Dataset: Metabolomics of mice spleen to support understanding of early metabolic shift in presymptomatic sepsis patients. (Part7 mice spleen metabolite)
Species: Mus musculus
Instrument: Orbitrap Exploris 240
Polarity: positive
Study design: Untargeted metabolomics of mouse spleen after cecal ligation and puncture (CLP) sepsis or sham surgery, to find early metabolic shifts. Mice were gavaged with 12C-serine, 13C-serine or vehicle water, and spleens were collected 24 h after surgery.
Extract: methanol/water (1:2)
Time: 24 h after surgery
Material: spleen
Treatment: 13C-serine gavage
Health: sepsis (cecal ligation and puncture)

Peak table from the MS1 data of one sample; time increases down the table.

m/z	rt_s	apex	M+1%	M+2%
177.087	311	6.7e5	-	-
314.111	311	6.3e5	-	-
203.103	311	4.7e5	-	-
138.043	311	3.9e5	-	-
619.354	311	3.4e5	51	-
495.290	311	3.4e5	32	-
275.075	312	2.9e6	13	-
573.648	312	2.3e6	92	-
253.118	312	2.1e6	13	-
291.049	312	8.7e5	13	-
430.488	312	4.3e5	30	-
345.213	312	4.1e5	-	-
159.028	312	3.9e5	-	-
359.204	312	3.9e5	-	-
604.349	312	3.9e5	58	-
567.101	312	3.6e5	-	-
334.690	312	1.4e6	40	-
302.195	312	5.6e5	-	-
452.617	312	5.3e5	65	-
678.422	312	4.7e5	29	-
99.044	312	4.4e5	-	-
603.383	312	3.9e5	-	-
430.739	312	3.6e5	-	-
362.086	313	8.0e5	-	-
527.980	313	6.7e5	90	-
262.645	313	6.1e5	-	-
524.283	313	4.8e5	-	-
344.205	313	3.2e5	-	-
310.140	314	2.3e6	-	-
331.234	314	1.9e6	14	-
208.133	314	1.0e6	14	-
555.252	314	9.2e5	29	-
441.209	314	9.2e5	-	-
290.135	314	4.1e5	-	-
431.214	314	3.9e5	47	-
272.124	314	3.4e5	-	-
211.105	314	2.1e6	-	-
345.250	314	7.3e5	-	-
389.251	314	5.7e5	-	-
478.251	314	5.6e5	-	-
289.048	314	4.6e5	-	-
190.121	314	4.1e5	-	-
357.250	314	3.8e5	-	-
385.238	314	3.6e5	-	-
513.964	314	3.1e5	108	-
454.240	314	3.0e5	-	-
177.102	315	2.4e6	-	-
372.671	315	1.4e6	36	-
365.219	315	1.3e6	-	-
354.214	315	1.2e6	-	-
375.260	315	8.5e5	-	-
629.325	315	8.2e5	-	-
317.182	315	4.5e5	-	-
239.648	315	4.2e5	-	-
409.221	315	3.1e5	-	-
429.188	315	3.0e5	-	-
290.086	316	1.9e6	15	-
324.192	316	1.7e6	-	-
669.295	316	1.3e6	36	-
407.250	316	1.3e6	-	-
302.182	316	1.1e6	-	-
345.213	316	8.9e5	-	-
535.201	316	7.9e5	-	-
395.229	316	7.2e5	-	-
451.230	316	5.7e5	-	-
488.259	316	4.6e5	31	-
359.193	316	4.5e5	-	-
153.054	316	4.1e5	-	-
306.060	316	3.9e5	-	-
442.748	316	3.6e5	55	-
316.182	316	3.4e5	-	-
120.066	316	2.2e6	-	-
241.116	316	1.7e6	-	-
283.129	316	1.7e6	14	-
260.160	316	1.6e6	-	-
437.261	316	1.2e6	-	-
201.123	316	9.3e5	-	-
288.155	316	7.6e5	-	-
171.113	316	4.9e5	-	-
910.490	316	3.8e5	-	-
478.287	316	3.4e5	-	-
430.314	316	3.4e5	-	-
222.144	316	3.3e5	-	-
447.269	316	3.3e5	46	-
364.742	317	1.5e6	36	-
482.708	317	1.3e6	47	-
359.240	317	1.2e6	16	-
546.325	317	1.0e6	31	-
348.177	317	8.1e5	-	-
327.190	317	7.6e5	40	-
466.739	317	6.5e5	50	-
516.770	317	5.8e5	55	-
618.310	317	2.9e5	-	-
373.701	318	2.4e6	47	-
260.197	318	1.4e6	-	-
333.192	318	1.4e6	18	-
594.359	318	5.0e5	60	-
396.575	318	3.3e5	-	-
480.282	318	3.2e5	-	-
120.080	318	3.1e5	-	-
346.197	318	1.6e6	-	-
235.111	318	1.3e6	-	-
229.663	318	7.8e5	-	-
661.316	318	6.9e5	-	-
387.272	318	6.5e5	-	-
469.965	318	3.9e5	69	-
414.271	318	3.9e5	-	-
746.394	318	3.6e5	29	-
239.137	319	2.6e6	-	-
320.175	319	2.5e6	12	-
455.284	319	1.5e6	19	-
551.322	319	1.4e6	56	-
560.286	319	1.3e6	55	-
118.086	319	1.2e6	-	-
488.283	319	6.3e5	-	-
218.152	319	6.2e5	-	-
317.079	319	5.5e5	-	-
367.884	319	5.5e5	46	-
199.144	319	5.0e5	-	-
361.245	319	4.7e5	-	-
255.111	319	4.1e5	-	-
749.634	319	3.3e5	-	-
483.286	319	3.3e5	44	-
375.239	320	1.3e6	22	-
192.138	320	7.4e5	13	-
724.030	320	4.1e5	-	-
724.231	320	3.8e5	-	-
723.829	320	3.8e5	-	-
487.197	320	3.0e5	-	-
153.041	320	2.3e6	-	-
375.188	320	2.0e6	19	-
285.083	320	1.5e6	-	-
116.071	320	1.1e6	-	-
307.065	320	9.0e5	-	-
388.256	320	7.1e5	-	-
430.277	320	7.1e5	-	-
462.785	320	7.0e5	-	-
397.219	320	5.7e5	-	-
345.250	320	5.7e5	-	-
347.192	320	5.4e5	-	-
397.169	320	5.0e5	-	-
539.661	320	4.7e5	-	-
452.740	320	4.6e5	-	-
417.198	320	4.3e5	-	-
274.140	320	4.3e5	-	-
451.266	320	3.9e5	-	-
345.225	320	3.8e5	-	-
193.131	320	3.6e5	-	-
749.434	320	3.5e5	-	-
215.139	321	2.9e6	12	-
201.123	321	2.4e6	11	-
391.182	321	1.9e6	15	-
359.229	321	1.7e6	-	-
363.753	321	1.3e6	44	-
373.256	321	1.3e6	-	-
776.461	321	9.8e5	92	-
292.169	321	9.5e5	-	-
297.108	321	9.2e5	-	-
311.124	321	8.9e5	-	-
588.312	321	7.0e5	-	-
501.266	321	6.9e5	-	-
389.252	321	6.6e5	-	-
293.113	321	6.5e5	-	-
235.658	321	6.4e5	-	-
428.287	321	5.6e5	-	-
130.086	321	5.5e5	-	-
391.236	321	5.4e5	-	-
481.252	321	5.1e5	-	-
434.730	321	5.0e5	-	-
385.256	321	4.6e5	-	-
350.219	321	4.5e5	-	-
214.647	321	4.4e5	-	-
389.203	321	4.2e5	-	-
403.253	321	3.6e5	-	-
534.278	322	2.8e6	27	11
782.416	322	1.9e6	39	-
316.127	322	1.7e6	-	-
279.134	322	1.1e6	-	-
572.324	322	8.5e5	85	-
294.689	322	8.5e5	-	-
373.281	322	7.1e5	-	-
377.714	322	6.8e5	-	-
594.685	322	5.4e5	105	-
429.745	322	4.5e5	-	-
470.309	322	4.4e5	-	-
429.495	322	3.9e5	-	-
499.239	322	2.7e6	23	-
520.772	322	1.3e6	62	-
531.176	322	9.9e5	-	-
451.787	322	9.3e5	46	-
275.125	322	8.8e5	-	-
290.171	322	8.3e5	-	-
266.092	322	5.9e5	-	-
556.260	322	4.5e5	-	-
90.055	322	4.5e5	-	-
411.188	322	4.1e5	-	-
203.139	322	3.7e5	-	-
567.153	322	3.5e5	-	-
389.238	322	3.2e5	-	-
533.178	322	3.0e5	-	-
565.761	323	9.0e5	56	-
491.609	323	5.2e5	96	-
442.277	323	4.4e5	-	-
348.177	324	1.4e6	-	-
524.767	324	1.0e6	60	-
366.214	324	6.3e5	19	-
459.255	324	4.0e5	-	-
543.812	324	3.1e5	75	-
411.224	324	1.7e6	46	-
359.265	324	1.5e6	-	-
683.876	324	9.7e5	68	-
490.786	324	8.7e5	53	-
584.297	324	8.4e5	61	-
455.262	324	7.9e5	53	-
456.251	324	6.2e5	84	-
375.235	324	6.1e5	-	-
517.262	324	5.3e5	-	-
388.220	324	4.0e5	-	-
243.183	325	3.1e6	30	-
485.359	325	1.0e6	26	-
472.252	326	3.0e6	21	-
345.250	326	1.9e6	17	-
282.142	326	1.6e6	-	-
278.117	326	1.5e6	-	-
343.197	326	7.0e5	-	-
548.317	326	4.7e5	68	-
706.623	326	4.7e5	-	-
161.092	326	4.5e5	-	-
144.065	326	4.2e5	-	-
420.714	326	3.6e5	-	-
706.423	326	3.4e5	-	-
422.914	326	3.0e5	-	-
467.741	326	2.9e6	48	-
583.284	326	8.6e5	-	-
546.987	326	8.1e5	80	-
235.111	326	7.9e5	-	-
393.250	326	7.8e5	-	-
298.115	326	7.6e5	-	-
225.087	326	7.4e5	-	-
337.080	326	6.3e5	-	-
820.481	326	5.5e5	-	-
388.255	326	4.9e5	-	-
292.145	326	4.6e5	-	-
732.027	326	4.4e5	-	-
308.840	326	3.6e5	-	-
732.227	326	3.3e5	-	-
452.178	326	3.2e5	-	-
819.979	326	3.0e5	-	-
656.387	326	3.0e5	-	-
495.286	327	1.5e6	50	-
241.118	327	1.3e6	-	-
349.659	327	1.3e6	38	-
391.201	327	1.3e6	-	-
318.202	327	9.1e5	14	-
747.388	327	5.2e5	42	-
467.259	327	5.1e5	-	-
374.198	327	5.0e5	40	-
259.129	327	5.0e5	-	-
347.192	327	4.7e5	-	-
698.311	327	4.2e5	-	-
330.526	327	4.2e5	53	-
88.112	327	3.6e5	-	-
338.171	328	2.5e6	15	-
288.203	328	9.8e5	-	-
360.701	328	9.8e5	-	-
675.368	328	6.1e5	-	-
359.228	328	5.7e5	-	-
512.651	328	4.6e5	72	-
338.187	328	4.4e5	-	-
120.081	328	3.8e5	-	-
148.060	328	3.4e5	-	-
361.198	328	2.5e6	-	-
493.644	328	2.4e6	78	-
739.962	328	5.0e5	80	-
303.095	328	4.3e5	-	-
557.353	328	4.2e5	55	-
386.186	328	3.3e5	-	-
553.815	328	3.1e5	70	-
340.198	329	8.6e5	-	-
401.287	329	7.4e5	-	-
444.318	329	4.2e5	27	-
419.243	329	3.2e5	-	-
342.159	330	1.1e6	36	-
581.803	330	7.8e5	-	-
406.567	330	7.7e5	48	-
306.166	330	6.3e5	-	-
609.346	330	6.0e5	76	-
328.148	330	4.6e5	-	-
612.304	330	4.3e5	56	-
683.311	330	4.2e5	-	-
274.140	330	3.3e5	-	-
593.354	330	3.0e5	60	-
373.706	330	3.3e6	31	-
389.690	330	2.2e6	40	-
746.403	330	1.7e6	37	-
199.144	330	1.7e6	-	-
320.175	330	1.7e6	-	-
310.174	330	1.4e6	12	-
775.068	330	1.0e6	117	-
434.280	330	9.2e5	-	-
310.140	330	8.9e5	-	-
354.115	330	7.9e5	-	-
581.553	330	7.3e5	78	-
252.159	330	6.9e5	16	-
708.919	330	6.4e5	83	-
472.949	330	6.2e5	82	-
402.199	330	4.6e5	-	-
748.242	330	3.6e5	-	-
567.678	330	3.2e5	100	-
497.795	330	3.1e5	-	-
289.856	330	3.0e5	-	-
231.134	331	3.1e6	10	-
219.134	331	1.8e6	-	-
157.110	331	1.0e6	-	-
196.118	331	9.8e5	-	-
690.883	331	9.7e5	62	-
387.271	331	7.4e5	-	-
778.373	331	6.8e5	44	-
563.005	331	6.6e5	111	-
402.271	331	6.5e5	-	-
530.954	331	6.2e5	57	-
640.378	331	6.0e5	80	-
303.166	331	5.1e5	-	-
156.104	331	5.0e5	-	-
357.250	331	4.8e5	-	-
644.303	331	4.7e5	-	-
422.238	331	4.6e5	27	-
137.087	331	3.9e5	-	-
325.148	331	3.9e5	-	-
460.925	331	3.9e5	95	-
322.653	331	3.7e5	-	-
290.171	331	3.4e5	-	-
315.700	331	3.3e5	-	-
795.927	331	3.3e5	74	-
370.209	331	2.9e5	-	-
243.097	332	3.2e6	12	-
507.170	332	2.5e6	23	-
416.227	332	2.1e6	-	-
485.188	332	1.4e6	-	-
81.033	332	7.5e5	-	-
281.053	332	7.0e5	-	-
117.055	332	6.7e5	-	-
296.194	332	5.8e5	-	-
818.082	332	5.8e5	117	-
99.044	332	5.1e5	-	-
556.346	332	5.0e5	-	-
613.813	332	4.1e5	79	-
126.118	332	4.1e5	-	-
359.228	332	4.1e5	-	-
286.176	332	3.4e5	-	-
104.053	332	3.0e6	-	-
232.154	332	2.3e6	-	-
359.240	332	1.3e6	-	-
384.722	332	7.9e5	-	-
369.717	332	5.8e5	-	-
689.346	332	5.2e5	-	-
614.064	332	5.2e5	51	-
360.214	332	4.0e5	-	-
298.137	332	3.7e5	-	-
251.106	333	1.6e6	-	-
171.113	333	1.2e6	-	-
227.139	333	1.1e6	-	-
255.131	333	9.6e5	-	-
509.315	333	7.2e5	70	-
389.251	333	6.3e5	-	-
276.155	333	5.1e5	-	-
268.127	333	4.5e5	-	-
209.102	333	3.8e5	-	-
668.888	333	3.8e5	-	-
134.081	334	1.4e6	-	-
246.145	334	9.9e5	11	-
421.256	334	9.4e5	-	-
474.304	334	9.3e5	-	-
634.336	334	8.2e5	64	-
676.387	334	7.6e5	114	-
565.675	334	7.4e5	99	-
403.230	334	4.8e5	-	-
157.097	334	4.8e5	-	-
440.248	334	3.7e5	-	-
149.060	334	2.6e6	9	-
188.068	334	2.6e6	-	-
406.680	334	2.4e6	36	-
566.654	334	1.9e6	99	-
697.326	334	1.9e6	33	-
699.362	334	1.8e6	30	-
131.049	334	1.4e6	-	-
550.163	334	1.3e6	-	-
266.011	334	1.2e6	15	-
385.085	334	9.9e5	-	-
103.054	334	7.4e5	-	-
373.208	334	6.9e5	-	-
317.182	334	5.0e5	-	-
604.330	334	3.7e5	107	-
849.477	334	3.5e5	107	-
405.228	334	3.4e5	-	-
107.049	334	3.0e5	-	-
167.083	334	2.9e5	-	-
350.184	335	3.1e6	32	-
373.256	335	2.0e6	-	-
349.167	335	1.6e6	40	-
